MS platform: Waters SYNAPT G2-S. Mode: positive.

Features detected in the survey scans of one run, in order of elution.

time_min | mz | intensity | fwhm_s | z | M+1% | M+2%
0.09 | 150.907 | 2.8e2 | 8 | - | - | -
0.10 | 141.976 | 4.1e2 | 12 | - | - | -
0.10 | 317.033 | 2.1e2 | 5 | - | - | -
0.10 | 408.771 | 2.0e2 | 22 | - | - | -
0.13 | 305.940 | 1.1e2 | 7 | - | - | -
0.15 | 101.960 | 1.6e2 | 7 | - | - | -
0.15 | 159.960 | 1.2e2 | 12 | - | - | -
0.18 | 247.881 | 2.1e2 | 14 | - | - | -
0.18 | 124.950 | 2.0e2 | 25 | - | - | -
0.19 | 156.035 | 1.9e2 | 10 | - | - | -
0.19 | 73.934 | 1.5e2 | 10 | - | - | -
0.19 | 140.061 | 1.1e2 | 13 | - | - | -
0.19 | 309.922 | 1.1e2 | 6 | - | - | -
0.19 | 111.089 | 8.4e1 | 9 | - | - | -
0.19 | 86.014 | 8.3e1 | 9 | - | - | -
0.20 | 363.768 | 1.3e2 | 5 | - | - | -
0.20 | 260.873 | 1.1e2 | 10 | - | - | -
0.20 | 260.924 | 1.0e2 | 8 | - | - | -
0.20 | 114.952 | 9.7e1 | 6 | - | - | -
0.22 | 293.840 | 1.4e2 | 13 | - | - | -
0.26 | 96.968 | 1.8e2 | 7 | - | - | -
0.26 | 278.818 | 8.9e1 | 7 | - | - | -
0.27 | 104.005 | 4.0e2 | 7 | - | - | -
0.27 | 194.109 | 2.8e2 | 4 | - | - | -
0.27 | 413.247 | 2.2e2 | 21 | - | - | -
0.27 | 98.965 | 2.2e2 | 10 | - | - | -
0.27 | 336.845 | 1.4e2 | 7 | - | - | -
0.27 | 186.915 | 1.2e2 | 5 | - | - | -
0.27 | 177.117 | 9.4e1 | 10 | - | - | -
0.27 | 367.770 | 7.7e1 | 8 | - | - | -
0.28 | 179.054 | 1.4e2 | 7 | - | - | -
0.28 | 156.883 | 7.0e1 | 7 | - | - | -
0.30 | 363.771 | 2.0e2 | 10 | - | - | -
0.30 | 186.891 | 1.6e2 | 9 | - | - | -
0.30 | 134.936 | 1.3e2 | 8 | - | - | -
0.30 | 173.070 | 1.3e2 | 8 | - | - | -
0.30 | 193.901 | 1.3e2 | 8 | - | - | -
0.30 | 196.899 | 1.2e2 | 11 | - | - | -
0.30 | 181.976 | 1.1e2 | 11 | - | - | -
0.31 | 208.936 | 3.4e2 | 11 | - | - | -
0.31 | 197.117 | 1.8e2 | 7 | - | - | -
0.31 | 149.898 | 1.0e2 | 5 | - | - | -
0.33 | 114.964 | 3.3e2 | 10 | - | - | -
0.33 | 209.970 | 1.3e2 | 19 | - | - | -
0.33 | 102.949 | 1.1e2 | 20 | - | - | -
0.33 | 56.940 | 1.0e2 | 6 | - | - | -
0.34 | 269.903 | 1.5e2 | 9 | - | - | -
0.34 | 237.855 | 8.4e1 | 5 | - | - | -
0.36 | 191.923 | 2.5e2 | 10 | - | - | -
0.36 | 347.803 | 2.1e2 | 15 | - | - | -
0.36 | 145.924 | 2.0e2 | 5 | - | - | -
0.36 | 169.898 | 1.9e2 | 13 | - | - | -
0.36 | 307.842 | 1.7e2 | 6 | - | - | -
0.36 | 67.932 | 1.5e2 | 8 | - | - | -
0.36 | 265.890 | 6.7e1 | 9 | - | - | -
0.37 | 116.969 | 3.0e2 | 8 | - | - | -
0.37 | 624.605 | 1.1e2 | 8 | - | - | -
0.37 | 199.171 | 9.8e1 | 8 | - | - | -
0.37 | 280.858 | 8.3e1 | 11 | - | - | -
0.39 | 182.953 | 5.1e2 | 7 | - | - | -
0.39 | 130.002 | 1.7e2 | 19 | - | - | -
0.39 | 115.974 | 1.3e2 | 19 | - | - | -
0.39 | 229.849 | 9.2e1 | 7 | - | - | -
0.41 | 166.951 | 2.4e2 | 7 | - | - | -
0.41 | 309.919 | 1.2e2 | 8 | - | - | -
0.41 | 245.881 | 1.1e2 | 11 | - | - | -
0.41 | 234.874 | 9.7e1 | 8 | - | - | -
0.41 | 624.094 | 7.3e1 | 4 | - | - | -
0.42 | 279.851 | 1.4e2 | 10 | - | - | -
0.42 | 323.815 | 1.2e2 | 6 | - | - | -
0.42 | 189.926 | 1.2e2 | 17 | - | - | -
0.46 | 202.887 | 1.9e2 | 12 | - | - | -
0.46 | 125.958 | 1.6e2 | 13 | - | - | -
0.46 | 159.958 | 1.5e2 | 12 | - | - | -
0.46 | 135.986 | 1.3e2 | 13 | - | - | -
0.46 | 156.883 | 8.9e1 | 7 | - | - | -
0.47 | 412.741 | 1.3e2 | 7 | - | - | -
0.47 | 373.799 | 6.3e1 | 13 | - | - | -
0.49 | 247.876 | 1.6e2 | 13 | - | - | -
0.50 | 197.884 | 1.0e2 | 8 | - | - | -
0.52 | 98.968 | 2.6e2 | 5 | - | - | -
0.52 | 161.089 | 2.4e2 | 4 | - | - | -
0.52 | 96.967 | 1.6e2 | 7 | - | - | -
0.52 | 165.975 | 1.3e2 | 14 | - | - | -
0.52 | 392.794 | 1.2e2 | 20 | - | - | -
0.52 | 154.960 | 1.2e2 | 13 | - | - | -
0.53 | 109.964 | 1.1e2 | 7 | - | - | -
0.53 | 243.870 | 1.0e2 | 8 | - | - | -
0.53 | 336.850 | 9.1e1 | 8 | - | - | -
0.53 | 122.054 | 8.1e1 | 16 | - | - | -
0.55 | 136.926 | 2.6e2 | 11 | - | - | -
0.55 | 175.911 | 1.8e2 | 14 | - | - | -
0.55 | 318.775 | 1.7e2 | 12 | - | - | -
0.55 | 145.028 | 1.5e2 | 5 | - | - | -
0.55 | 193.907 | 1.2e2 | 18 | - | - | -
0.55 | 177.119 | 1.2e2 | 11 | - | - | -
0.56 | 408.766 | 1.8e2 | 7 | - | - | -
0.56 | 305.943 | 1.7e2 | 7 | - | - | -
0.56 | 210.923 | 1.7e2 | 18 | - | - | -
0.56 | 219.926 | 1.6e2 | 17 | - | - | -
